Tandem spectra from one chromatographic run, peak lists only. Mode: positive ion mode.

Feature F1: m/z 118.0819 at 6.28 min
strong (>30%): 118.034 118.086

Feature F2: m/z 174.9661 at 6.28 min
strong (>30%): 156.970

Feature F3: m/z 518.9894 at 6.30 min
strong (>30%): 247.929 350.961 378.897 404.913 471.292 498.496 507.497 507.995 509.515 516.248
medium (5-30%): 248.996 295.868 479.451 508.504

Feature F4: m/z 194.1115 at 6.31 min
strong (>30%): 194.115
medium (5-30%): 169.946 174.963 174.977 176.971 187.095
weak (<5%): 176.021

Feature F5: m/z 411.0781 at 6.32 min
strong (>30%): 272.882 283.138 310.833 338.871 374.968 375.448 386.841 391.357 393.281 394.765 395.984 396.858 406.906 409.278

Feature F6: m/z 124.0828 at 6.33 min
strong (>30%): 123.092 124.032 124.086 124.158

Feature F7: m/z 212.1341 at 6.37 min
strong (>30%): 131.924 153.950 167.950 186.991
medium (5-30%): 81.071 115.127

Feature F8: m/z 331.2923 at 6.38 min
strong (>30%): 113.028 147.083 193.212 230.927 238.840 251.904 261.142 269.022 270.847 290.895 302.927 303.123 308.982 321.400

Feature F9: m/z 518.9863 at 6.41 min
strong (>30%): 408.377 507.498 508.026
medium (5-30%): 279.351 301.173 320.922 369.869 377.902 492.868 493.915 498.481 503.001 510.009 512.267

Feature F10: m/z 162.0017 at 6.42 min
strong (>30%): 134.980 162.005
medium (5-30%): 135.787

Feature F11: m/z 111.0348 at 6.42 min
strong (>30%): 87.003 88.024 92.982 97.028 99.018

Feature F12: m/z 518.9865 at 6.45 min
strong (>30%): 507.500
medium (5-30%): 236.880 321.923 340.883 368.454 393.809 398.874 404.360 443.362 443.899 482.775 498.502 500.999 509.813

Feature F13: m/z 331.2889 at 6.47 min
strong (>30%): 95.013 223.138 231.205 232.884 240.263 313.222 313.294 320.873
medium (5-30%): 291.010 314.022

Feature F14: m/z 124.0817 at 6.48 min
strong (>30%): 124.086
medium (5-30%): 106.967

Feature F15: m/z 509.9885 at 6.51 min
strong (>30%): 117.088 238.956 376.429 498.495 498.994 507.500
medium (5-30%): 268.948 312.994 361.430 399.372 451.491 454.932 471.800 505.304

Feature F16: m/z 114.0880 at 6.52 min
strong (>30%): 114.091
medium (5-30%): 105.490
weak (<5%): 76.039

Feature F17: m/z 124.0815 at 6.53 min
strong (>30%): 105.953 109.033

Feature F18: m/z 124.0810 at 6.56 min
strong (>30%): 82.023 102.022

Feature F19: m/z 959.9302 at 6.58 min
strong (>30%): 422.280 443.235 465.819 490.837 548.235 619.736 678.664 707.328 748.123 752.845 806.685 870.868 922.160 939.042

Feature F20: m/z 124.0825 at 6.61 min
strong (>30%): 79.055

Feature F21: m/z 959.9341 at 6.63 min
strong (>30%): 294.013 526.928 576.669 748.594 754.970 788.971 809.652 822.138 830.622 849.681 879.808 895.007 901.997 929.668

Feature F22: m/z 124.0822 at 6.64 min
strong (>30%): 97.076

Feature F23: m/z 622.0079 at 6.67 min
strong (>30%): 125.990 229.922 265.942 289.935 290.940 293.851 321.375 342.867 370.971 390.354 401.374 455.987 477.999 540.019

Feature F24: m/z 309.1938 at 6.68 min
strong (>30%): 309.198
medium (5-30%): 220.874 247.109 265.731 266.911 271.918 288.936 289.915 291.202 292.913 307.200 307.267

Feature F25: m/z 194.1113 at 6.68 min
strong (>30%): 135.041 143.942 167.069 174.978 176.967 177.081

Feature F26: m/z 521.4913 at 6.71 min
strong (>30%): 418.331 420.923 498.498 507.487
medium (5-30%): 128.073 252.948 259.917 388.807 404.487 424.478 431.511 454.932 503.294 507.999

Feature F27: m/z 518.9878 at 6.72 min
strong (>30%): 507.493 516.507
medium (5-30%): 345.916 354.369 368.867 428.856 429.847 449.893 474.806 480.980 489.502 498.999 509.009 510.014

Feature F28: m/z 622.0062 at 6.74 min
strong (>30%): 243.938 246.982 251.910 263.023 263.882 265.941 290.923 351.959 366.859 413.966 516.833 519.670 565.725 582.000

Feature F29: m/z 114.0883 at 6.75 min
strong (>30%): 90.948
medium (5-30%): 99.941

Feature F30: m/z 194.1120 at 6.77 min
strong (>30%): 135.049 174.973 176.984

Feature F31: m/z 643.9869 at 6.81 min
strong (>30%): 331.090 332.839 398.889 401.309 459.827 499.409 506.771 586.767 588.755 626.745
medium (5-30%): 474.800 482.778 486.919 490.989

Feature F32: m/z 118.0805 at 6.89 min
strong (>30%): 118.087
medium (5-30%): 117.978 118.112

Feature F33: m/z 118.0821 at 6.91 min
strong (>30%): 118.085
medium (5-30%): 108.537

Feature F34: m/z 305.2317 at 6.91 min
strong (>30%): 158.964 288.117 291.911 295.919

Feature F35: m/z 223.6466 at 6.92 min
strong (>30%): 183.098 198.132 221.148
medium (5-30%): 152.993

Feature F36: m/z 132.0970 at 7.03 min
strong (>30%): 113.968 115.968 117.958

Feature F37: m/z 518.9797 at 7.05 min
strong (>30%): 390.073 390.193 474.910 507.497 507.989
medium (5-30%): 302.960 383.905 412.951 413.930 484.805 492.412 498.542 507.544 516.492

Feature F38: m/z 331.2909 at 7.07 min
strong (>30%): 265.877 281.886 293.908 299.895 312.909 313.277 329.189
medium (5-30%): 149.887 151.081 213.257

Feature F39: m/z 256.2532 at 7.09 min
strong (>30%): 116.981 191.989 237.216
medium (5-30%): 191.965 220.161

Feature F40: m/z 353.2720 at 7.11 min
strong (>30%): 177.134 331.304
medium (5-30%): 99.056 178.930 207.099 270.123 277.210 290.898 292.003 295.285 298.219 329.076 334.303 349.317

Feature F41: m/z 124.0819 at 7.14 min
strong (>30%): 124.087
medium (5-30%): 123.012
weak (<5%): 123.088

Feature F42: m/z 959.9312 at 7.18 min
strong (>30%): 293.169 390.897 689.194 837.824 861.077 875.606 884.975 915.830
medium (5-30%): 289.921 597.030 766.908 887.620 896.634 940.388

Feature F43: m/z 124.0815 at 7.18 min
strong (>30%): 86.994

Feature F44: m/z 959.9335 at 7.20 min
strong (>30%): 322.842 367.974 446.010 487.848 488.974 574.158 593.045 699.073 751.411 774.720 834.153 836.621 864.554 911.653

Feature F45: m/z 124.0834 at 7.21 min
strong (>30%): 107.062

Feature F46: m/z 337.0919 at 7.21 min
strong (>30%): 277.320 297.146 301.174 301.877 303.168 308.081 334.896 335.271
medium (5-30%): 118.905

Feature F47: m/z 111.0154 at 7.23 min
strong (>30%): 79.016 97.024 100.011 111.015
medium (5-30%): 102.009

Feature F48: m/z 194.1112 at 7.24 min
strong (>30%): 135.043 157.962 171.988 175.974 185.116

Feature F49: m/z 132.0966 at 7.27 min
strong (>30%): 86.094 90.052
medium (5-30%): 82.094 114.962 115.964 119.969

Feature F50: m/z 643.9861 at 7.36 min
strong (>30%): 87.041 121.011 215.121 299.261 307.250 331.396 362.858 408.887 489.766 526.731 597.897 625.698
medium (5-30%): 391.293 424.425

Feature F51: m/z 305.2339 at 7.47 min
strong (>30%): 97.108 219.085 265.900 288.839 303.274
medium (5-30%): 138.044 216.997

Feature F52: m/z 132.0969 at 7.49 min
strong (>30%): 86.093 114.941 116.968

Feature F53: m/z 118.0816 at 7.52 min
strong (>30%): 108.517
medium (5-30%): 89.283

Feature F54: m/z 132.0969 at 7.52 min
strong (>30%): 86.095 109.017 118.963

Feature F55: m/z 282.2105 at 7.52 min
strong (>30%): 191.137 210.124 246.117 280.167
medium (5-30%): 92.047

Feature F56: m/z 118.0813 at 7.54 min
strong (>30%): 118.083
medium (5-30%): 109.515

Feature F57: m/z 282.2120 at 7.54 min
strong (>30%): 111.082 140.091 193.950 203.190 210.123

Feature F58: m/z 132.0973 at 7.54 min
strong (>30%): 111.020 116.974

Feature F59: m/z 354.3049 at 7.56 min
strong (>30%): 95.011 191.143 221.150 223.093 288.914 331.300 332.308 350.311
medium (5-30%): 165.064 181.081 218.932 261.220 313.304 352.247

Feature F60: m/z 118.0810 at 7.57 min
strong (>30%): 101.032

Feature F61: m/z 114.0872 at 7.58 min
strong (>30%): 96.080 102.005 108.009

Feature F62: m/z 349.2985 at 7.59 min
strong (>30%): 231.029 246.954 303.968 331.307
medium (5-30%): 169.027 183.091 313.295 313.899 331.212 333.300

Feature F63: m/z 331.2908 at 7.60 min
strong (>30%): 79.019 82.942 95.018 131.084 197.082 220.938 245.230 271.108 295.193 295.283 308.881 314.300 329.223
medium (5-30%): 135.082

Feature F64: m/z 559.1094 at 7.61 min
strong (>30%): 226.056 288.010 301.209 313.210 317.902 371.100 375.089 433.763 501.794 537.010 551.819
medium (5-30%): 229.212 361.283 484.872

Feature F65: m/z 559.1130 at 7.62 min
strong (>30%): 183.984 226.067 242.848 299.888 301.208 356.892 372.097 372.718 374.106 440.726 467.828 534.185 535.708 539.670

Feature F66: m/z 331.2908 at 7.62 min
strong (>30%): 97.105 113.027 131.084 140.067 165.145 295.195 296.196 313.207 313.255 329.188
medium (5-30%): 77.001 222.902

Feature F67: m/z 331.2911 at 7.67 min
strong (>30%): 95.014 97.012 121.066 131.094 139.073 203.175 272.942 306.860 313.282
medium (5-30%): 147.000 230.288 237.204

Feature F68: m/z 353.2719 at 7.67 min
strong (>30%): 331.302
medium (5-30%): 97.095 200.927 246.008 278.899 283.917 291.943 294.186 308.863 313.306 317.749 332.297 341.259 349.290

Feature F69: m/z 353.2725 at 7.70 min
strong (>30%): 97.047 331.305 349.316
medium (5-30%): 90.974 294.888 295.266 298.922 313.194 328.876 332.315

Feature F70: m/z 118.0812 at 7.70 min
strong (>30%): 99.943

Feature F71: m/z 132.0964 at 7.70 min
strong (>30%): 86.109 87.100 113.971 116.970 117.960 118.968
medium (5-30%): 124.975

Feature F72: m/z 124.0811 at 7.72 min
strong (>30%): 118.730

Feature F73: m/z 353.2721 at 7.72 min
strong (>30%): 103.073 326.909 331.303
medium (5-30%): 117.075 275.238 278.894 286.834 312.869 333.376 349.269

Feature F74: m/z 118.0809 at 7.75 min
strong (>30%): 118.084
medium (5-30%): 110.119 116.070

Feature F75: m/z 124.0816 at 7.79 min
strong (>30%): 124.085
medium (5-30%): 123.091 124.032
weak (<5%): 123.055 124.146

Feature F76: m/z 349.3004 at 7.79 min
strong (>30%): 331.300
medium (5-30%): 89.043 165.094 197.007 207.084 250.056 273.908 314.828 331.348 332.309 347.251

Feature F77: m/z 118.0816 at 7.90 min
strong (>30%): 118.084
medium (5-30%): 110.012

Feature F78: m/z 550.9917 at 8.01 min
strong (>30%): 223.902 320.907 416.832 527.990 529.502 536.999 548.472
medium (5-30%): 115.962 254.874 316.889 372.820 438.860 507.865 549.049

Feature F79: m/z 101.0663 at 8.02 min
strong (>30%): 101.070

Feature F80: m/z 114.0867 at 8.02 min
strong (>30%): 111.512

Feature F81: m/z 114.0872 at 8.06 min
strong (>30%): 110.516 114.090
medium (5-30%): 95.062

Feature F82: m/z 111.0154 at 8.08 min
strong (>30%): 88.004 91.014 97.011 100.011 109.019

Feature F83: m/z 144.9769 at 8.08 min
strong (>30%): 92.954 103.066 103.960 117.082
medium (5-30%): 121.961

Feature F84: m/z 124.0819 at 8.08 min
strong (>30%): 95.957 118.876

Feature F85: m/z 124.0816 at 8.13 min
strong (>30%): 108.066
medium (5-30%): 104.114

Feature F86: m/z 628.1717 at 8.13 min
strong (>30%): 223.066 267.004 355.072 371.101
medium (5-30%): 225.042 268.000 277.205 303.009 304.028 344.014 356.060 357.070 359.030 490.762

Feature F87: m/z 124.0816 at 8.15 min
strong (>30%): 124.085
medium (5-30%): 123.092 123.966 124.036

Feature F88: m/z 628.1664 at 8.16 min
strong (>30%): 223.070 299.064 355.067 371.116 445.131
medium (5-30%): 207.030 224.056 225.039 281.049 355.034 356.071 371.169 430.105 578.153

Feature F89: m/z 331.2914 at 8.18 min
strong (>30%): 89.042 91.063 95.010 118.072 131.086 148.093 162.914 183.025 200.940 277.234 285.812 302.823 313.293 329.233

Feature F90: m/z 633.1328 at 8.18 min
strong (>30%): 227.041 261.099 268.818 285.010 351.143 356.812 377.099 464.723 529.068 530.750 544.656 584.713 596.171 631.177

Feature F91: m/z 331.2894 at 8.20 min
strong (>30%): 83.090 131.082 134.023 147.085 151.115 213.175 272.253 285.815 295.277 313.246 313.291 314.287 326.812 329.205

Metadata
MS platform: maXis
Study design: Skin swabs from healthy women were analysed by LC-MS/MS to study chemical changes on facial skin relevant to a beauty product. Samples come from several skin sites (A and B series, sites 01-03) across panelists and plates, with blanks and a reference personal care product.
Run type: blank
Method: C18 reverse phase, ESI positive, maXis
Study: Shiseido skin samples
Keywords: skin, beauty products
